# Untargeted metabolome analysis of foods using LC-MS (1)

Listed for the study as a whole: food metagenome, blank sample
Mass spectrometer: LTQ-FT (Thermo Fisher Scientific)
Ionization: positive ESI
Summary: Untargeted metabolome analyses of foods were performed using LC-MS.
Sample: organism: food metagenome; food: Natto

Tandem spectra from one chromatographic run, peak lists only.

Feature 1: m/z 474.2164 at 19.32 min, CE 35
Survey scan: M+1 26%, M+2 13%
dominant: m/z 456.370
major: m/z 360.321 455.354 457.415
minor: m/z 162.982 227.785 246.078 258.216 260.268 276.232 324.949 327.375 338.417 342.257 343.326 359.359 361.357 375.326 385.355 438.351 439.374 465.209

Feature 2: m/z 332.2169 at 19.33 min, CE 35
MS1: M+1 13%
dominant: m/z 213.057 314.200
minor: m/z 185.080 199.025 243.055

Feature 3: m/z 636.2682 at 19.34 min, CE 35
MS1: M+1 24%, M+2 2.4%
dominant: m/z 324.848
major: m/z 326.016 437.294 486.954 487.913 619.392
minor: m/z 271.072 306.727 342.968 343.852 359.321 491.190 504.954 506.266 585.287 601.148 618.514 620.368
trace: m/z 289.838 481.417 522.119 603.133

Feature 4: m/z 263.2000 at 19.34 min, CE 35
dominant: m/z 245.166
major: m/z 148.083 150.065 199.209 248.252
minor: m/z 130.090 148.935 175.980 215.100 217.038 220.102 227.115 228.186 234.831 239.824 242.781 246.147 254.291
trace: m/z 195.171 197.135 220.933

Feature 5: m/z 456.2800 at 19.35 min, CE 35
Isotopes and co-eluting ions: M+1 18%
dominant: m/z 244.193
minor: m/z 372.250 438.335
trace: m/z 227.186 402.408 420.255

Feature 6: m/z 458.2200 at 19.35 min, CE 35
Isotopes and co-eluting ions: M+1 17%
dominant: m/z 245.112
minor: m/z 244.111
trace: m/z 439.409 440.369 441.382

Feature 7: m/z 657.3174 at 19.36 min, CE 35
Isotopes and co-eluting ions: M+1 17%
dominant: m/z 414.245
major: m/z 244.066 397.160
minor: m/z 315.172 350.970 354.230 368.169 369.290 372.266 379.024 386.263 396.196 443.248 511.277 638.609 639.442 640.388
trace: m/z 228.009 355.263 493.476 558.428 622.410

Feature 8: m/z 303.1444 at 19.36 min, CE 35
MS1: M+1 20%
dominant: m/z 285.143
minor: m/z 109.940
trace: m/z 137.950 156.072 257.131

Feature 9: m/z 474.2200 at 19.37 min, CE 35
dominant: m/z 456.377
major: m/z 359.329 360.258 457.347
minor: m/z 228.071 246.123 260.249 276.041 338.172 342.232 343.252 357.215 361.382 375.349 385.260 438.400 439.290 455.443
trace: m/z 258.176 328.143 341.216 344.096

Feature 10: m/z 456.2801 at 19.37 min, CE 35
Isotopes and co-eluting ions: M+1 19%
dominant: m/z 244.113
minor: m/z 438.380
trace: m/z 147.054 227.160 372.195 420.337 437.709

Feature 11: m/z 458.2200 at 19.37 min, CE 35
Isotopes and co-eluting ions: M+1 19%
dominant: m/z 245.118
major: m/z 244.208
minor: m/z 439.261 440.470
trace: m/z 373.331 421.254 441.425

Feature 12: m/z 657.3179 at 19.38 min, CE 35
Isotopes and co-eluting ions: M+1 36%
dominant: m/z 414.281
major: m/z 244.130
minor: m/z 315.191 351.112 354.318 369.283 372.252 379.152 386.148 396.296 397.293 511.387 639.336 640.319
trace: m/z 228.107 296.856 355.150 443.475 459.224 494.128 605.322 622.278

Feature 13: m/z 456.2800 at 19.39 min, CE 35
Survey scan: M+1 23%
dominant: m/z 244.088
minor: m/z 438.288
trace: m/z 226.916 372.322 420.270

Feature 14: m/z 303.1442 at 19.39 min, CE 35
dominant: m/z 285.188
minor: m/z 110.035
trace: m/z 137.888 156.108 257.162

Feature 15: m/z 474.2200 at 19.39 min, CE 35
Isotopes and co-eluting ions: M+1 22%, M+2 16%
dominant: m/z 456.319
major: m/z 360.230 457.415
minor: m/z 228.021 246.221 260.103 327.205 343.277 356.326 359.238 361.324 375.351 385.227 438.318 439.292 455.290 464.999
trace: m/z 197.104 258.136 276.186 341.281 342.224

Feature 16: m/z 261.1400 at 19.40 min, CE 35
dominant: m/z 147.931
major: m/z 243.056
minor: m/z 85.912 244.169
trace: m/z 130.032 214.986 226.051

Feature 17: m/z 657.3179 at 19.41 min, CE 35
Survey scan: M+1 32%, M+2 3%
dominant: m/z 414.206
major: m/z 244.192 315.175 397.195
minor: m/z 351.189 354.241 369.266 379.039 386.251 396.315 511.373 558.310 639.437 640.362
trace: m/z 228.117 246.222 303.148 368.347 372.188 443.391 493.556 494.337

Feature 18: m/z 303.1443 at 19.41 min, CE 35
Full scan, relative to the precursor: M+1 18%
dominant: m/z 285.145
minor: m/z 109.875 137.914
trace: m/z 156.113 257.201

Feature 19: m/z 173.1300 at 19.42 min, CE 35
dominant: m/z 87.007 128.034
major: m/z 69.998 86.041 126.998 154.905
minor: m/z 115.899 116.950 128.940 130.079 132.091 141.924 143.169 156.152
trace: m/z 97.063 153.000

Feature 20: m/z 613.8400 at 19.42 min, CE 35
dominant: m/z 595.288 596.331
major: m/z 476.314 577.376 597.491
minor: m/z 332.011 352.208 466.788 467.568 477.390 482.323 484.288 494.365 499.543 501.441 517.333 549.646 569.167 570.370 578.451 579.383 605.083

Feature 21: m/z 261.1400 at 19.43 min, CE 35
dominant: m/z 147.932
major: m/z 243.032
minor: m/z 85.988 129.966 244.118
trace: m/z 215.101 225.966

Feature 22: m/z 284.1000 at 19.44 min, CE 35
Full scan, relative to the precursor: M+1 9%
dominant: m/z 151.938
trace: m/z 169.026

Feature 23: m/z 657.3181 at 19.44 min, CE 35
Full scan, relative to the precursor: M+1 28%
dominant: m/z 414.210
major: m/z 244.155 397.210 415.300
minor: m/z 245.195 315.098 316.189 351.099 352.127 354.363 355.355 369.157 379.009 386.116 387.185 398.287 511.306 639.362 640.401 641.345
trace: m/z 372.177 512.367

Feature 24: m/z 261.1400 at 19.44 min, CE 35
dominant: m/z 147.919
major: m/z 243.066
minor: m/z 85.952 242.273 244.162
trace: m/z 130.097 215.105 226.014

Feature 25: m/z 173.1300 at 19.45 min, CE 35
dominant: m/z 86.963 128.004
major: m/z 85.930 145.010 155.056
minor: m/z 60.021 70.012 126.949 132.047 138.136 143.102 155.955
trace: m/z 89.090 101.983 115.041 115.930 117.160 125.108 130.090 149.880

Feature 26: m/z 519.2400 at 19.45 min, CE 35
dominant: m/z 501.250
major: m/z 397.272 414.256 483.338 484.242 502.251
minor: m/z 220.092 273.323 300.069 301.171 351.123 370.162 388.167 396.482 406.115 409.719 438.167 456.163 474.303 500.416
trace: m/z 369.230 386.405

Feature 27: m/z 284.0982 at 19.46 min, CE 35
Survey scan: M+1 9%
dominant: m/z 151.957

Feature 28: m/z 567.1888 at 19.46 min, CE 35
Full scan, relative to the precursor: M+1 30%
dominant: m/z 284.013
minor: m/z 303.313 304.272 305.260 548.286 549.335
trace: m/z 216.104 434.227 438.258 442.226 460.258 478.334 550.372 557.620 558.408

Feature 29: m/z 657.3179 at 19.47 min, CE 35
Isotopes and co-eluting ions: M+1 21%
dominant: m/z 414.227
major: m/z 244.219 397.177 415.242 640.348
minor: m/z 245.182 315.194 351.067 354.306 369.261 372.286 378.967 386.179 396.217 398.281 639.293 641.477
trace: m/z 228.150 352.180 511.206 512.369 558.274

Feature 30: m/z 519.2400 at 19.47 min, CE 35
dominant: m/z 501.205
major: m/z 397.184 414.315 483.331 484.249 502.255
minor: m/z 202.102 220.053 300.188 351.218 369.189 378.992 386.207 388.246 396.316 406.232 456.211 466.230 474.279
trace: m/z 302.158 371.204 389.241
